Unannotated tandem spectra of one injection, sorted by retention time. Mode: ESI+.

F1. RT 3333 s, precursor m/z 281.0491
intense (above 30% of base peak): 263.3277; 264.2549; 267.0558
moderate (5-30%): 246.1625; 265.1084
faint (below 5%): 165.1535; 197.1024; 207.1080; 255.1308; 262.2593

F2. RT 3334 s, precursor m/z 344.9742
intense (above 30% of base peak): 327.2589; 328.9614; 331.0848
moderate (5-30%): 192.0588; 233.2334; 285.3512; 326.1710

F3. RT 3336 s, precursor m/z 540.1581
intense (above 30% of base peak): 149.0447; 151.0414; 283.0479; 284.0483; 285.0452; 301.0586; 419.0322
moderate (5-30%): 147.0654; 149.0620; 150.0435; 221.0843; 223.0795; 225.0599; 281.0506; 282.0514; 299.0608; 300.0618; 302.0589; 303.0556; 328.9626; 329.9634; 330.9606; 343.0148; 345.0114; 346.9731; 348.9711; 417.0330; 418.0335

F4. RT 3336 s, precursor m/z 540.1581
intense (above 30% of base peak): 507.1645; 523.1690
moderate (5-30%): 283.0405; 285.0439; 506.4213; 522.1736
faint (below 5%): 282.0212; 284.0352

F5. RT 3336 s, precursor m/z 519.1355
intense (above 30% of base peak): 149.0446; 281.0506; 299.0609
moderate (5-30%): 147.0653; 221.0838; 223.0634; 326.9655; 341.0167; 344.9757; 359.0286; 415.0363
faint (below 5%): 167.0548; 225.0423

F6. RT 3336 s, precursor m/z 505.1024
intense (above 30% of base peak): 147.0655; 149.0447; 281.0507; 283.0479; 301.0586; 328.9629; 346.9736
moderate (5-30%): 149.0620; 150.0435; 151.0415; 167.0552; 221.0842; 223.0807; 282.0512; 299.0612; 300.0622; 326.9631; 327.9653; 341.0176; 343.0149; 344.9749; 345.9765; 361.0252; 417.0344
faint (below 5%): 148.0642; 222.0844; 239.0946; 342.0175

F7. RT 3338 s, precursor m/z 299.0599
intense (above 30% of base peak): 283.1541
moderate (5-30%): 116.0971; 136.9731; 141.1331; 181.1126; 198.9962; 210.1962; 221.1870; 238.8755; 240.1368; 253.7608; 256.2411; 257.2921; 264.2534; 280.2719; 281.1936

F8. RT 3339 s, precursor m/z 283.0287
intense (above 30% of base peak): 247.2920; 265.2593
moderate (5-30%): 248.2702; 266.2497; 267.0750
faint (below 5%): 81.0759; 95.0397; 135.0922; 142.1597; 156.1963; 184.1969; 198.2232

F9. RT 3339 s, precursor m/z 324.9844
intense (above 30% of base peak): 324.9862
faint (below 5%): 309.9610

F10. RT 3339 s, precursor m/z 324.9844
intense (above 30% of base peak): 265.1222; 283.0915; 306.3003; 307.3814
moderate (5-30%): 83.0690; 97.1161; 125.0070; 138.0117; 165.1830; 167.1583; 170.0780; 209.1675; 227.1711; 243.3034; 271.0051; 279.2978; 289.2564; 309.3101; 315.1735
faint (below 5%): 267.1518

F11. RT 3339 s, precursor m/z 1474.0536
intense (above 30% of base peak): 364.3167; 724.6129; 750.7222
moderate (5-30%): 361.3175; 387.6917; 464.4249; 609.7383; 655.6042; 706.8270; 730.8730; 732.9036; 749.6976; 768.8827; 856.1105; 895.9305; 927.9078; 947.0581; 972.9889; 1415.1260
faint (below 5%): 390.1726; 583.6129; 745.8469; 782.7737; 815.9362; 889.6211; 1333.1130

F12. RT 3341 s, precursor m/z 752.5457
intense (above 30% of base peak): 364.2809; 365.2613; 366.2568; 388.3037; 389.3172; 390.2743; 391.2823; 392.2906; 734.6185
moderate (5-30%): 361.2645; 362.2991; 363.3663; 387.2682; 733.7467
faint (below 5%): 266.2590; 267.2646; 693.5746

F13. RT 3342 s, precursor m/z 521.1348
intense (above 30% of base peak): 283.0497; 505.1909
moderate (5-30%): 281.0535; 282.1028; 298.9559; 301.0710; 504.5545
faint (below 5%): 300.1051; 417.1461

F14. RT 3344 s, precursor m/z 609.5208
intense (above 30% of base peak): 279.2538; 591.5706
moderate (5-30%): 135.0624; 201.1564; 203.1989; 261.2939; 269.2657; 277.3201; 285.2867; 287.3214; 305.2613; 311.3034; 517.4891; 535.5622
faint (below 5%): 157.0533; 161.1075; 163.1533; 171.0879; 175.0493; 185.0789; 199.1517; 211.1410; 213.1763; 215.1898; 303.3389; 331.2275; 355.1994; 573.6337

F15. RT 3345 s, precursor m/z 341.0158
intense (above 30% of base peak): 325.0257; 326.0023

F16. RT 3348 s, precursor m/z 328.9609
intense (above 30% of base peak): 328.9629
faint (below 5%): 312.9417; 313.9375

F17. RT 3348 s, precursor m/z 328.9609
intense (above 30% of base peak): 253.0254
moderate (5-30%): 121.0911; 137.1125; 174.9666; 187.0248; 209.2017; 251.0668; 269.1921; 326.8178

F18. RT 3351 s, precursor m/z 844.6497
intense (above 30% of base peak): 785.5735; 786.6539
moderate (5-30%): 183.9646; 659.6630; 784.6104
faint (below 5%): 631.7067

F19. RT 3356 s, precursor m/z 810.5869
intense (above 30% of base peak): 146.9818; 184.0732; 604.5383; 626.5190; 627.5229; 750.5120; 751.5158
moderate (5-30%): 147.9852; 603.5348; 605.5408; 625.5164; 749.5058; 810.5897
faint (below 5%): 468.2562

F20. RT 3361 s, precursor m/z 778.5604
intense (above 30% of base peak): 388.2971; 390.2960; 391.2934; 392.2821; 719.5818; 760.6517
moderate (5-30%): 387.2985; 389.3195; 759.7319
faint (below 5%): 637.6887

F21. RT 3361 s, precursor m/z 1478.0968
intense (above 30% of base peak): 692.6815; 718.6488; 760.6008; 786.6873
moderate (5-30%): 691.6037; 706.6301; 717.7017; 730.5151; 732.7350; 734.6271; 744.6367; 745.6688; 746.6635; 748.5173; 759.0006; 774.6241; 787.7705; 800.6996; 943.6732; 969.7119; 1419.1658
faint (below 5%): 733.7286; 761.8419; 901.7841; 917.7719; 928.6608; 1416.9739

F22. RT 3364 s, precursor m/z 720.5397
intense (above 30% of base peak): 579.5704
moderate (5-30%): 183.9875; 577.5821; 578.6102

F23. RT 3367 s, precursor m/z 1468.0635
intense (above 30% of base peak): 577.6061; 707.6562; 718.6692; 733.9630; 734.5841; 749.9167; 750.6919
moderate (5-30%): 364.2837; 387.2934; 390.3918; 609.7480; 708.6842; 720.7010; 722.2313; 732.7451; 735.6989; 736.6322; 747.6154; 748.9437; 760.6669; 761.6578; 762.7171; 775.8511; 776.6862; 917.7830; 918.9213; 966.8854; 1327.1278

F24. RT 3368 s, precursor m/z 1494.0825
intense (above 30% of base peak): 733.7097; 734.6295; 735.6242; 760.5917; 761.6256; 776.5807; 777.6436
moderate (5-30%): 387.3793; 390.3243; 577.5592; 578.6666; 718.8380; 732.6862; 748.7394; 749.7365; 762.6362; 763.6400; 774.8643; 775.6715; 943.6493; 944.6680; 966.9086; 1436.0682
faint (below 5%): 636.0815; 719.6987; 917.8179; 918.7767; 945.7615

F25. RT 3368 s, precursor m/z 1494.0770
intense (above 30% of base peak): 733.7438; 734.6686; 760.6738; 761.7255
moderate (5-30%): 577.6193; 718.5406; 732.7231; 748.6857; 762.7656; 774.7766; 775.7607; 776.6313; 917.7825; 943.8090; 944.8226; 1435.3259
faint (below 5%): 387.3049; 390.3706; 707.6281; 746.8740; 747.7996; 945.8422

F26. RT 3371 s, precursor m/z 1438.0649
intense (above 30% of base peak): 577.5177; 578.5216; 579.5248
faint (below 5%): 95.0851; 109.1011; 184.0728; 239.2364; 265.2521

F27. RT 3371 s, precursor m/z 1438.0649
intense (above 30% of base peak): 577.5851; 578.5511; 579.5372; 718.5925; 719.5663; 720.5533
moderate (5-30%): 717.7557

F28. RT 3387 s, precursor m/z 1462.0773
intense (above 30% of base peak): 577.6281; 578.5767; 603.5663; 604.5927; 718.5408; 719.6884; 744.5649; 745.6927
moderate (5-30%): 943.7941
faint (below 5%): 692.6063; 760.7273; 771.7736

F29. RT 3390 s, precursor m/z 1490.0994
intense (above 30% of base peak): 603.5712; 604.5649; 605.5614; 744.5280; 745.5660; 746.5686
faint (below 5%): 732.4819; 758.6566

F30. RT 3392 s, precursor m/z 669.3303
intense (above 30% of base peak): 295.2354; 339.9867; 652.2701
moderate (5-30%): 277.2116; 651.1568

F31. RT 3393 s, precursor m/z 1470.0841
intense (above 30% of base peak): 603.5538; 726.6686; 744.5378
moderate (5-30%): 363.2871; 364.2627; 726.0503; 966.8754
faint (below 5%): 743.4316; 745.3645

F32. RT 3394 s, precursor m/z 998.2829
intense (above 30% of base peak): 281.0380; 355.0842; 429.1445; 503.1598; 963.1940
moderate (5-30%): 266.9696; 299.0147; 341.0995; 359.0021; 371.1272; 445.1633; 519.2429; 725.1819; 947.1218; 961.2067; 962.0491
faint (below 5%): 249.0023; 285.0771; 325.0411; 428.5121; 741.3829

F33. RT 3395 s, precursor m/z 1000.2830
intense (above 30% of base peak): 355.0159; 429.0724; 431.1665; 503.0942; 504.1258; 505.1005; 964.6101; 965.2836
moderate (5-30%): 266.9742; 281.0059; 282.0672; 282.9607; 340.9886; 343.0249; 356.0175; 357.0610; 371.1295; 372.1917; 373.0887; 430.1494; 445.0787; 446.2260; 447.1437; 521.2127; 949.2189; 963.2565
faint (below 5%): 341.9899; 520.1502

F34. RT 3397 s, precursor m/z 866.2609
intense (above 30% of base peak): 355.1003; 357.1062; 817.1530
moderate (5-30%): 281.0451; 282.0621; 341.1635; 356.1099; 371.1353; 373.1129; 429.0947; 430.1812; 431.2026; 445.2030; 446.1758; 447.2679; 503.1583; 504.2115; 505.1829; 521.2944; 577.1438; 578.3009; 579.2354; 815.7046; 831.3171
faint (below 5%): 267.0820; 343.0662; 595.3198; 830.4554

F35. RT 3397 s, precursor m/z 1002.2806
intense (above 30% of base peak): 967.2671
moderate (5-30%): 281.0873; 283.0903; 342.0242; 355.1835; 356.1055; 357.1564; 358.1483; 359.2490; 371.1862; 373.1245; 429.2242; 430.1874; 431.1031; 432.1985; 433.2028; 447.2327; 449.2459; 503.1614; 504.1660; 505.1863; 506.1516; 507.2076; 965.6876
faint (below 5%): 266.9763; 282.2034; 372.1367; 521.2436

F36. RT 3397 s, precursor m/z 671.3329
intense (above 30% of base peak): 295.3396; 297.2824; 654.3158
moderate (5-30%): 296.3139; 340.0233; 341.0076; 342.0660; 653.3124
faint (below 5%): 652.2157

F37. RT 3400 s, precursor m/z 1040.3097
intense (above 30% of base peak): 367.2661; 406.3374; 514.1696; 592.7512; 728.6767; 808.4500; 809.6252; 843.0144; 982.8489; 1022.9208
moderate (5-30%): 388.0506; 390.1559; 432.3282; 438.3409; 464.6740; 475.0983; 532.4113; 591.3248; 638.8387; 758.5316; 802.0146; 812.6032; 860.2067; 878.9551; 901.0146; 940.5124; 978.6218; 984.0411

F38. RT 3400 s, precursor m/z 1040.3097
intense (above 30% of base peak): 701.8820; 858.7150; 888.2610; 952.3445; 980.8812; 1004.2746
moderate (5-30%): 297.1719; 342.2511; 362.3170; 389.2503; 390.0742; 413.4181; 449.1125; 450.1718; 626.8276; 628.9271; 637.5167; 655.8439; 678.6903; 698.6666; 808.2171; 840.8973; 878.0955; 936.7137; 953.0083; 1005.0550; 1022.1547; 1023.0290

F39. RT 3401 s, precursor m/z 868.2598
intense (above 30% of base peak): 356.0671; 357.0615; 819.1928; 833.1128
moderate (5-30%): 281.0120; 283.0880; 342.9665; 355.0585; 358.0615; 359.0834; 372.0404; 373.1531; 430.2003; 431.1709; 433.1544; 445.1362; 446.1592; 447.1226; 505.0986; 506.1657; 507.0845; 579.1705; 580.2411; 581.2164; 683.6996; 817.0397; 818.2881
faint (below 5%): 429.1613

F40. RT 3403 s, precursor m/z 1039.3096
intense (above 30% of base peak): 330.9992; 362.9877; 389.1601; 430.4334; 456.4894; 457.3961; 591.7891; 592.6676; 599.9114; 603.6559; 625.7014; 701.2857; 745.0323; 817.2762; 820.4844; 839.0331; 938.7401; 952.9277; 979.9659; 980.8837; 1002.8681; 1009.0519; 1021.0920
moderate (5-30%): 504.2261; 786.8365; 812.6170; 822.1336; 1003.9465

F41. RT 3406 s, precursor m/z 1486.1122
intense (above 30% of base peak): 718.6566; 768.6873
moderate (5-30%): 577.5935; 627.5936; 732.6454; 782.8494; 901.7771; 951.8068
faint (below 5%): 341.3415

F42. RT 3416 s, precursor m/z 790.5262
intense (above 30% of base peak): 605.6203; 649.5925; 747.5232
moderate (5-30%): 184.0053
faint (below 5%): 667.6093; 731.5690

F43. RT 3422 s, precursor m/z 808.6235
intense (above 30% of base peak): 184.0550; 749.5826
moderate (5-30%): 625.6483
faint (below 5%): 653.6804

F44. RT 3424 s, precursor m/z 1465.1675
intense (above 30% of base peak): 720.7181; 721.6727; 744.6399; 745.6622
moderate (5-30%): 719.8821; 734.6786; 735.6722; 746.6688; 758.6842; 759.6979; 903.7234; 904.7191; 927.7067; 928.7128; 1406.1632
faint (below 5%): 718.7511; 747.6471

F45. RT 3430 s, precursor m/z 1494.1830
intense (above 30% of base peak): 720.6503; 774.6294
moderate (5-30%): 719.7814; 734.6660; 746.6481; 747.6727; 748.6549; 775.6095; 788.6272; 957.6797; 1435.0803
faint (below 5%): 718.6908; 749.6298; 776.6409; 903.6693

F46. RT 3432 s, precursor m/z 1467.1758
intense (above 30% of base peak): 720.7340; 721.7094; 722.6995; 745.7285; 746.7161; 747.6973
moderate (5-30%): 723.6742; 734.7165; 735.7284; 736.7069; 744.6973; 759.7213; 760.7374; 761.7095; 903.6970; 904.8083; 929.7744; 930.8263; 1408.2103
faint (below 5%): 719.8618; 748.6957; 928.8417

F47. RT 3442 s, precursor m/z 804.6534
intense (above 30% of base peak): 184.0730; 605.5495; 649.5158
moderate (5-30%): 120.9661; 146.9817; 178.0238; 185.0768; 186.0773; 341.3038; 627.5334; 747.4901
faint (below 5%): 102.0545; 619.5679; 663.5291; 745.5138

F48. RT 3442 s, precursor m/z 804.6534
intense (above 30% of base peak): 605.6448
moderate (5-30%): 619.6464; 745.6205; 746.7512; 747.5892
faint (below 5%): 184.0150; 649.6203; 663.6088

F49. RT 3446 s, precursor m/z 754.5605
intense (above 30% of base peak): 364.3027; 365.3017; 366.3046; 390.3576; 391.3626; 613.5959; 695.6618; 711.5714; 736.6794
moderate (5-30%): 389.3837; 735.6510
faint (below 5%): 266.2900

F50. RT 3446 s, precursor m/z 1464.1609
intense (above 30% of base peak): 718.6377; 720.6637; 744.6602; 746.6141
moderate (5-30%): 719.8601; 732.6576; 734.6680; 758.7650; 760.6957; 901.6594; 927.6764; 1405.0996
faint (below 5%): 747.4169; 903.6969; 929.7209

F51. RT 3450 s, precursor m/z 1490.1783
intense (above 30% of base peak): 744.6261; 746.6470
moderate (5-30%): 758.6436; 760.6819; 927.6609; 929.6564; 1431.1429
faint (below 5%): 720.7504; 745.7739; 770.6621

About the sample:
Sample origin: Homo sapiens
Acquired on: LTQ Orbitrap Velos
Preparation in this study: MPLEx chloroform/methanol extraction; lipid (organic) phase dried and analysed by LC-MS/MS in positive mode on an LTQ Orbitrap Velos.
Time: 18 hours
Method: lipidomics, positive mode
Material: Calu-3 2B4 cells
Treatment: mock infection
Study: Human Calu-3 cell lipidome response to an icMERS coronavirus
